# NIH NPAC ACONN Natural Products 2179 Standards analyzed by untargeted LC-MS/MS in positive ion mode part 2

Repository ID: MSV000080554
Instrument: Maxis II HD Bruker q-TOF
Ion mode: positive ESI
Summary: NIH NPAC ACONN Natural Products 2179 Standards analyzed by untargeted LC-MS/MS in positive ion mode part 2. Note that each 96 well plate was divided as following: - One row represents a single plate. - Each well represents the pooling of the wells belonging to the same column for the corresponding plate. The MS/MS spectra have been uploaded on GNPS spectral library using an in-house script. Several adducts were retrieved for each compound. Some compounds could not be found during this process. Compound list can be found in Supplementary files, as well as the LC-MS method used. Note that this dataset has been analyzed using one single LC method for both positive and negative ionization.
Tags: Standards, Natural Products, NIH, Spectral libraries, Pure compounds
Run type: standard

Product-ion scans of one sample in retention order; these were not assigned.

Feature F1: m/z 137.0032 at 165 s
76.9949	8
77.9853	23
78.0097	6
81.0022	2
85.9766	3
86.0034	29
86.9033	3
86.9918	67
87.9266	9
87.9928	7
92.0112	2
92.9773	2
94.9870	3
95.0090	100
95.0825	4
95.9988	67
97.0060	10
97.9944	3
101.9982	2
102.9529	2
103.9937	6
104.0140	54
105.0443	3
107.0082	3
108.0103	9
109.0084	3
116.0067	13
116.9684	3
116.9934	2
120.9678	3
125.0108	7
125.1633	2

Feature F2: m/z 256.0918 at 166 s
77.0380	7
79.0222	33
81.0679	7
88.9653	6
95.0860	5
98.9756	100
99.9793	10
101.9545	13
107.0115	5
116.9862	62
118.9797	6
121.9126	5
128.0262	6
134.9560	49
134.9954	31
136.9552	6
137.9752	9
138.9585	14
150.9537	18
152.9687	41
153.0014	18
158.0252	6
158.9566	11
160.9525	6
164.8910	5
165.0059	7
167.9660	5
168.9613	14
176.0287	6
176.9893	83
178.9480	15
186.9304	5
195.0003	58
196.9566	16
215.9898	10
220.9569	13

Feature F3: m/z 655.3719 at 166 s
84.9572	8
88.0381	11
97.0290	11
101.0248	11
105.0735	8
106.0720	7
116.9845	12
127.0404	8
135.1170	8
137.0638	12
145.0710	9
147.0452	79
148.0492	19
154.9825	10
165.0548	13
170.9637	9
175.0137	10
178.0476	9
218.0838	9
237.0596	8
239.1269	10
252.1534	12
268.0454	8
285.1087	7
309.1070	13
337.1019	7
339.1806	100
358.0076	10
399.2633	10
443.3179	8
446.1802	8
470.2717	10
530.1523	10
530.2210	7
557.9987	7
568.2661	8

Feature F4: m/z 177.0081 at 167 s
76.9987	6
77.9877	3
78.9892	4
86.0027	36
86.9925	11
87.9936	3
91.0544	4
95.0091	100
96.0051	29
97.0035	12
97.9937	2
102.9530	2
104.0139	46
105.0121	12
106.0144	3
106.9999	5
108.9962	9
116.0056	37
117.0035	14
118.0010	13
125.0122	15
126.0105	3
146.0066	5
147.0074	11

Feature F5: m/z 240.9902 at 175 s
84.9592	100
102.9703	17
120.9877	14
136.0534	3
138.9946	11
139.9779	3
145.0759	5
147.9545	4
151.9582	4
152.0730	4
152.9949	4
161.9742	3
162.9283	2
162.9753	18
163.9823	4
165.1341	3
166.9799	7
171.0004	3
172.0622	6
180.9844	34
181.0189	2
181.9970	12
184.9778	6
198.9963	34
199.0912	5
199.9928	5
213.9606	3
240.9909	5

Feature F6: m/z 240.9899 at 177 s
71.9509	6
84.9578	100
85.9636	5
88.9369	3
102.9725	21
107.0120	5
107.0617	4
109.0238	5
119.0306	6
120.9823	12
122.8598	4
123.1182	2
130.0675	5
134.9962	3
136.0631	5
139.0410	3
149.9420	3
152.9902	8
157.0092	5
159.0087	3
162.9733	10
163.0626	5
163.9754	5
165.9599	3
171.0025	11
180.9854	19
181.9906	3
184.9838	3
198.9976	13

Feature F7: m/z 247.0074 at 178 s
90.9051	14
99.0080	5
108.9122	4
108.9846	2
109.9750	5
124.9326	3
125.0034	19
125.9748	12
126.0045	3
126.9245	5
126.9872	3
140.9969	13
143.0139	43
143.9839	30
153.0100	2
153.8923	27
155.8913	3
158.0502	2
159.0072	100
160.0204	2
160.9704	2
161.9931	4
168.9173	21
168.9924	34
171.9056	41
171.9818	5
172.9034	3
173.8978	3
186.9293	53
187.0020	63
189.9147	11
204.9402	3

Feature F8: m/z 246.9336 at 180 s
79.0200	4
90.9021	17
99.0038	4
106.9180	3
108.9131	5
110.9083	2
125.0011	13
125.9731	7
126.9242	2
127.0021	3
140.9964	20
142.9735	2
143.0117	30
143.9497	2
143.9842	50
146.0062	3
153.8949	21
159.0078	100
160.0132	6
161.9957	2
168.9174	28
168.9924	40
171.9038	44
172.9056	4
186.9273	61
187.0034	65
187.9376	4
189.8871	5
189.9159	13
204.9349	3

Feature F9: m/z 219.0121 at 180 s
78.9936	4
93.0212	4
96.9931	5
99.0075	9
104.0131	6
115.0102	4
125.9728	11
128.0560	4
134.0824	3
135.9873	3
140.9967	26
143.9296	5
143.9623	4
143.9832	31
145.9774	3
158.9518	17
159.0074	100
161.0058	14
162.9460	7
163.9923	7
168.9609	10
201.0018	12
219.0095	16

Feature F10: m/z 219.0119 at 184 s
80.9921	5
97.0092	8
99.0043	8
105.0460	7
105.9350	4
108.0132	9
110.9824	4
118.9868	3
127.9690	3
131.0848	3
133.0568	2
136.9360	3
139.9269	3
141.0013	14
143.0080	4
143.9844	58
144.9706	5
146.0624	2
152.9677	2
157.1084	5
158.9543	3
158.9742	2
159.0084	100
159.9580	5
160.0123	7
161.1322	5
162.9645	3
183.9678	4
200.9992	3
219.0105	9

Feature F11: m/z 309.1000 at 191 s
74.9295	8
85.0288	2
91.0535	22
97.0279	2
119.0489	46
120.0525	4
147.0457	100
148.0503	4
152.9444	6
165.0593	4
170.9567	10
173.9326	2
188.9681	21
230.9628	3
248.9693	7
309.1013	3

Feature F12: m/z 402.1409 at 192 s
73.0644	58
81.0674	100
82.0726	19
84.9581	50
95.0788	27
105.0303	23
116.9857	23
131.0061	40
146.9988	27
147.0428	39
203.0253	24
213.0435	17
235.0305	29
239.0225	50
253.0383	41
257.0368	55
262.0691	25
263.0237	36
271.0496	27
277.0849	81
281.0365	42
293.0326	25
295.0518	27
295.0964	76
305.0338	44
307.1004	56
317.0365	19
323.0393	18
325.0666	21
325.1055	24
335.0401	19
349.1440	30
365.0433	33
367.1524	97
368.1535	21
391.0632	32

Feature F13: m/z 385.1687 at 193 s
73.0625	79
81.0675	14
91.0545	27
103.0560	25
105.0357	18
179.0887	32
191.0855	25
206.0737	22
223.0753	15
224.0892	13
229.0941	18
235.0755	14
248.1190	18
249.0989	33
274.0985	24
277.0508	15
277.0846	98
278.0978	23
279.0981	13
279.1375	19
289.1277	31
292.0749	44
293.1129	24
295.0981	100
296.0983	27
297.1118	15
307.1025	57
307.1340	17
309.1166	15
317.1179	17
318.1254	22
325.1054	20
335.1277	25
349.1428	36
350.1522	13
367.1564	99

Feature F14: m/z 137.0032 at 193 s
77.9862	24
79.0105	2
84.0295	5
86.0024	38
86.0268	4
86.9921	76
87.9966	4
91.9854	3
95.0101	100
95.0822	2
95.9983	78
97.0031	15
98.9894	7
100.9382	4
100.9809	4
102.9533	3
104.0145	62
104.1363	2
105.0097	7
105.0461	3
106.9835	4
106.9994	6
108.0107	7
109.9873	3
116.0056	31
118.9465	5
120.9558	3
121.9899	3
125.0127	15

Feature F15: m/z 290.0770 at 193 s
76.0717	14
91.0487	27
110.9699	16
121.0995	23
134.9780	100
139.0570	20
140.0315	21
141.0747	15
152.9926	36
153.0703	17
159.0789	21
164.0388	15
165.0647	17
168.9367	14
169.0634	17
170.9588	45
176.9898	14
177.0452	15
178.0767	15
179.0818	14
185.0150	25
190.0844	22
191.0850	21
205.0560	31
208.0856	16
215.0851	24
216.0920	22
221.0641	13
235.0504	15
251.0662	13
252.0837	14
257.0990	15
260.0739	36
263.0126	21
277.0550	13
277.1049	19

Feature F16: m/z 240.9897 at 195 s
79.0537	5
84.9091	3
84.9577	100
85.9608	3
102.9703	18
107.0806	3
109.0635	5
114.1064	3
119.0600	4
120.9823	5
121.9941	4
122.9379	7
134.9855	7
147.9525	6
153.9381	4
156.9898	5
161.0195	3
162.9724	8
163.9768	3
165.9616	5
166.0296	3
166.9424	3
166.9787	7
170.9976	5
180.9855	43
181.0147	5
181.9991	3
198.9969	15

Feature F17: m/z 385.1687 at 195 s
83.0834	12
103.0519	23
124.0856	12
135.1197	10
136.9741	16
152.9471	10
170.9503	18
179.0868	27
188.9658	17
195.0790	11
223.0825	20
233.0007	10
234.0629	10
235.1109	11
235.1563	15
246.0656	12
248.9687	13
250.0993	17
265.1201	21
274.1151	11
276.1021	10
277.0850	30
293.1189	34
294.1286	10
295.0638	13
295.0969	100
298.1175	11
307.1359	49
308.1231	13
308.9169	12
311.1204	17
313.1058	49
317.1318	11
335.0174	12
335.1290	37
367.1492	29

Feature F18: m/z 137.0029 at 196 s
76.9982	2
77.9878	19
84.0816	2
85.9520	3
86.0029	33
86.9925	51
87.9971	13
88.0773	2
95.0091	100
95.9994	43
96.9948	3
102.9461	3
102.9581	3
104.0152	13
106.9993	3
108.0111	7
109.0143	2
114.0981	2
116.0068	17
116.9967	3
125.0145	10

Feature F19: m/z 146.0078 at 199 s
70.9811	7
72.9344	5
77.9857	11
78.0067	9
82.9755	11
84.9841	15
86.0041	20
86.9927	43
88.9129	5
90.9472	12
95.0099	100
95.9982	19
97.0079	4
102.9554	3
104.0148	10
109.9599	5
109.9845	5
115.9819	8
116.0048	11
119.0495	4
119.9079	5
125.0131	9
132.9236	6
136.9195	7
142.9157	5

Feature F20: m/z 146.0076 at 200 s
70.9576	6
72.9391	5
77.8830	6
77.9870	12
78.9886	5
86.0010	22
86.0500	5
86.9886	18
90.9466	14
91.9508	4
94.9441	4
95.0096	100
95.9990	60
100.9463	4
103.9525	6
103.9991	11
104.0154	21
107.0004	4
108.9592	10
115.9867	4
116.9121	7
117.9987	5
120.9679	5
123.9900	7
134.9248	5
136.9341	4
137.0156	6

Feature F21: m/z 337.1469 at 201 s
91.0555	27
101.9504	86
105.0368	12
107.0518	13
117.9993	13
119.0478	22
119.9599	35
131.0047	15
141.0737	16
147.0123	16
147.0439	100
152.0670	24
152.9483	24
156.0706	14
161.0556	12
165.0704	48
178.0810	46
179.0834	38
189.0247	16
197.9751	60
199.9729	16
208.0843	12
215.0718	14
215.9864	93
217.9831	18
223.1151	12
235.0709	36
239.0491	15
262.0642	14
265.0848	64
267.1008	24
276.9828	15
277.0856	19
292.1422	13
301.1259	15
319.1344	41

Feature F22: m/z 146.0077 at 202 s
70.9561	8
72.9424	9
73.9439	5
77.9873	35
83.9588	8
86.0023	6
86.9917	68
88.9712	7
88.9908	12
89.9378	7
90.9386	11
95.0093	100
95.9980	27
97.0097	11
100.9418	7
100.9862	7
103.9951	13
104.0142	15
104.9137	6
105.0133	9
108.9638	13
116.0048	13
116.9084	5
116.9806	9
117.0566	6
117.9094	6
117.9613	8
120.9255	5
133.9133	4
134.9208	20
135.9214	5

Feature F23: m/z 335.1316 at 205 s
101.9501	58
105.0331	32
119.9610	63
134.9562	7
137.9732	32
147.0822	9
155.9821	18
178.0780	11
178.9499	8
179.8237	7
179.9618	48
197.9766	68
215.0887	13
215.9869	72
216.0947	7
217.0970	7
218.0717	7
229.1006	10
231.0814	15
232.0979	7
234.0011	8
255.0858	7
257.0973	9
257.9768	7
259.1115	11
260.0865	8
274.0993	15
275.1046	7
275.9913	15
285.0998	7
287.0722	18
289.0945	9
303.1138	8
307.1315	7
317.1266	18
335.1289	100

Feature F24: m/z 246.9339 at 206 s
71.0644	4
78.9979	4
87.9099	4
90.9025	10
91.0635	6
95.0085	4
107.0658	5
108.9143	15
124.0888	6
125.0075	4
126.9242	13
140.9979	8
142.9751	7
143.0116	33
143.9809	31
144.9343	5
145.0076	3
147.1181	4
149.9302	5
153.8958	31
155.0338	7
156.8832	7
159.0075	95
161.9931	3
168.9190	29
168.9931	24
170.8963	4
171.9048	75
172.9012	3
186.9280	100
187.0033	44
187.9302	11
189.9127	23
195.0116	3
204.9396	18
218.0900	4

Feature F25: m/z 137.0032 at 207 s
72.9373	2
74.0116	3
76.9957	14
77.9870	27
78.0857	3
78.9909	4
80.0116	3
86.0036	36
86.9925	100
87.9282	7
87.9966	16
95.0088	85
95.9981	86
96.9464	2
97.0044	12
97.1121	3
97.9904	3
100.9427	2
102.9507	3
103.9897	3
104.0147	37
116.0080	15
116.9979	2
118.9465	3
120.0038	3
120.9665	3
125.0247	2
134.9231	4

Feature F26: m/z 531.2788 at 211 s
71.0485	3
79.0521	2
83.0466	2
91.0521	4
93.0705	3
100.0527	2
103.0550	2
104.0646	2
106.0693	3
111.0454	2
117.0710	4
118.0855	33
119.0432	2
119.0861	100
120.0913	5
133.0661	12
134.0744	3
136.9686	3
161.0139	4
175.1128	3
184.1218	2
203.0243	2
216.0422	2
217.9857	2
237.1745	3
263.0970	4
263.1273	11
283.1230	2
289.0655	3
297.1624	2
358.1673	2
370.7044	3
397.1921	6
435.7196	3
471.2943	2

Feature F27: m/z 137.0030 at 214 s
76.9964	3
77.9886	17
78.0120	3
79.0216	2
86.0031	11
86.9927	65
87.9254	5
87.9967	10
89.9949	3
95.0091	100
95.9999	77
96.9658	2
97.0055	8
99.0082	9
100.9936	2
102.9506	4
104.0153	59
105.0090	6
107.9936	2
120.9626	3

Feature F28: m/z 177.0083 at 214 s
76.9967	5
77.9828	3
79.0216	2
86.0023	31
86.9977	11
87.9973	11
91.0540	8
95.0094	100
96.0062	25
97.0046	9
99.1098	2
104.0146	45
105.0108	8
107.0056	2
108.9972	2
116.0051	14
116.1372	3
117.0039	23
118.0027	6
118.8819	2
119.0517	3
125.0119	9
126.0099	5
147.0092	5
148.0035	2

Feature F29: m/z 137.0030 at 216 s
69.9859	3
76.9991	5
77.9859	33
78.9831	4
80.0611	4
82.9753	6
85.9734	5
86.0012	29
86.9928	100
87.9284	4
87.9994	13
88.9936	6
94.9677	6
95.0095	93
96.0000	37
96.1153	2
96.9954	3
98.0015	5
100.9362	3
104.0134	49
105.0094	4
108.0129	3
109.0057	4
116.0041	17
118.9450	3
120.9642	4
121.9369	3
125.0116	13
134.9219	6

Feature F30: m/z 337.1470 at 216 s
103.0537	19
178.0781	10
179.0845	12
191.0852	7
205.1017	6
213.0918	8
215.0856	23
216.0937	11
229.1010	7
233.0957	8
235.0742	8
241.0965	7
242.1077	5
244.0876	6
245.0959	8
257.0962	6
258.1045	10
259.1123	9
260.1190	5
261.0920	12
265.0866	7
273.0934	6
273.1280	13
275.1060	9
276.1146	5
277.0854	5
286.0985	10
287.1053	10
288.1148	10
289.0868	16
291.1390	23
301.1230	17
303.1050	5
304.1088	14
319.1333	100
320.1358	16

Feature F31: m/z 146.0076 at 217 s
72.9279	18
78.0124	24
86.0050	26
86.9934	27
89.9685	15
90.9500	14
95.0088	100
95.9963	34
97.0035	19
98.9989	24
100.9412	13
104.0142	79
106.9252	22
107.0094	33
108.9577	16
116.0055	29
116.9062	22
116.9912	21
118.9498	12
125.0106	7
129.9444	15
135.9192	6
136.9193	21
138.9365	17

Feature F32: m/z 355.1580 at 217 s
103.0545	24
105.0356	4
131.0512	6
178.0773	7
179.0863	10
191.0830	4
207.0791	4
213.0960	4
215.0867	12
216.0948	7
217.0985	5
219.0742	4
231.1155	4
233.0970	6
235.0776	9
241.0902	4
243.0817	5
258.1028	9
259.1195	5
260.1158	6
261.0928	7
265.0859	13
273.0928	4
273.1250	8
275.1075	5
276.1146	4
287.1045	8
288.0878	4
288.1146	11
289.0847	13
291.1392	18
301.1250	12
302.1264	4
304.1093	10
319.1331	100
320.1360	9

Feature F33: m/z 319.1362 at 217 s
84.9573	95
102.9693	28
103.0557	44
115.0522	33
131.0514	26
158.0718	20
162.9752	70
169.0653	22
180.9841	83
191.0845	33
198.9970	47
215.0841	60
216.0924	53
219.0836	24
230.1086	31
233.0970	28
235.0757	23
240.9947	24
241.0951	32
243.1202	28
244.0896	22
245.0940	24
257.1017	22
258.9983	24
259.1047	38
260.1190	25
273.0890	28
273.1232	38
275.1064	33
286.1018	22
287.1093	31
288.1145	24
289.0846	24
291.1386	60
301.1195	39
319.1331	100

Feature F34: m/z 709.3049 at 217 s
81.0675	4
103.0531	7
105.0366	6
131.0449	4
136.9763	9
158.0787	6
215.1057	5
228.0920	4
231.0714	4
231.1034	4
241.0914	4
243.1120	4
247.9850	4
263.0619	4
263.1467	6
265.0875	14
273.1265	8
277.0878	4
277.1168	4
278.0950	4
286.1074	4
289.1076	5
291.1342	22
301.1190	9
304.1143	6
310.1492	4
319.1340	100
320.1405	16
321.1528	18
322.1542	4
337.1457	38
338.1496	7
339.1614	5
411.1075	4
495.2746	4
609.7565	4

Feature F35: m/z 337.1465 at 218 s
91.0539	6
101.9493	17
103.0541	17
115.0543	6
131.0504	7
137.9688	8
155.0520	6
178.0783	9
179.0877	9
189.0731	8
190.0776	6
191.0873	7
205.1031	9
213.0932	11
215.0868	13
216.0905	6
219.0849	6
233.0951	6
234.0677	12
235.0774	8
241.0978	10
245.0940	12
247.0774	6
258.1051	11
265.0892	10
273.1269	15
275.0988	7
276.1172	7
286.0990	6
288.1156	7
289.0891	13
291.1371	12
301.1216	14
304.1107	6
319.1338	100
320.1333	13

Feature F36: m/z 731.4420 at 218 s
79.0196	33
81.0689	23
83.0470	30
99.0467	18
107.0862	21
109.0988	14
119.0852	36
121.1019	29
133.1008	26
135.1198	23
141.0918	28
145.1027	26
147.1171	46
157.1011	31
159.1179	41
163.1123	20
173.1315	14
175.1479	21
181.1200	14
189.1683	16
201.1302	18
201.1641	14
213.1633	26
215.1442	15
217.1603	16
245.1512	16
355.2629	58
357.2810	39
371.2922	26
381.2812	17
399.2976	14
435.3285	65
453.3348	100
454.3426	27
471.3510	73
472.3526	26

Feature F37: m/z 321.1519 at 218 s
84.9558	29
117.0725	15
129.0744	13
142.0834	14
152.9887	27
161.0566	14
162.9769	14
164.9684	24
167.0501	18
173.0651	19
178.0819	13
179.0835	19
180.9868	18
181.9948	15
182.9803	25
184.0825	17
191.0814	24
198.9993	16
200.0263	23
200.0550	21
200.2440	13
201.0105	25
201.0531	25
203.0858	36
204.0868	13
209.1036	16
237.0930	36
243.1063	27
248.0545	13
255.0872	22
257.0840	15
263.1112	16
277.1058	12
293.1465	13
303.1472	23
321.1522	100

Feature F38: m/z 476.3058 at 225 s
77.0381	14
83.0492	15
99.0821	13
105.0685	15
109.1000	22
120.0848	12
123.0820	17
131.0831	24
133.1019	21
135.1162	56
136.1255	15
145.1012	13
147.0802	21
147.1171	27
148.0845	15
149.0554	13
154.0944	14
155.0909	15
157.1020	24
159.1201	22
161.1345	15
163.1122	12
169.1003	18
171.0891	14
174.9883	30
175.1160	16
185.1345	14
193.1747	13
207.1306	17
215.1460	32
299.1973	18
317.2130	16
376.2479	97
377.2618	29
451.1715	16
476.3049	100

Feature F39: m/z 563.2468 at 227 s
91.0547	9
103.0549	9
135.1139	7
138.0675	6
147.1171	8
149.0608	12
191.0871	14
199.0725	7
202.0467	8
203.1066	11
208.1095	7
211.1297	7
213.0904	32
217.0954	8
227.1081	17
228.1118	7
239.1095	9
241.1091	7
249.0933	8
260.1203	12
273.1264	19
280.1402	6
286.0961	8
289.1017	16
291.1353	21
293.1529	7
296.0844	7
313.1227	16
314.1255	6
319.1326	100
320.1370	17
327.1341	8
330.1733	21
369.1141	11
378.1198	7
527.2462	20

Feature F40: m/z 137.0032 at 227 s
74.0140	7
74.9973	7
76.9978	2
77.9855	42
85.1133	5
86.0022	30
86.9925	89
88.9365	3
94.9052	3
94.9857	4
95.0094	100
95.9997	54
104.0148	42
108.0106	10
109.0032	4
116.0064	17
116.9050	2
118.9489	7
120.9626	4
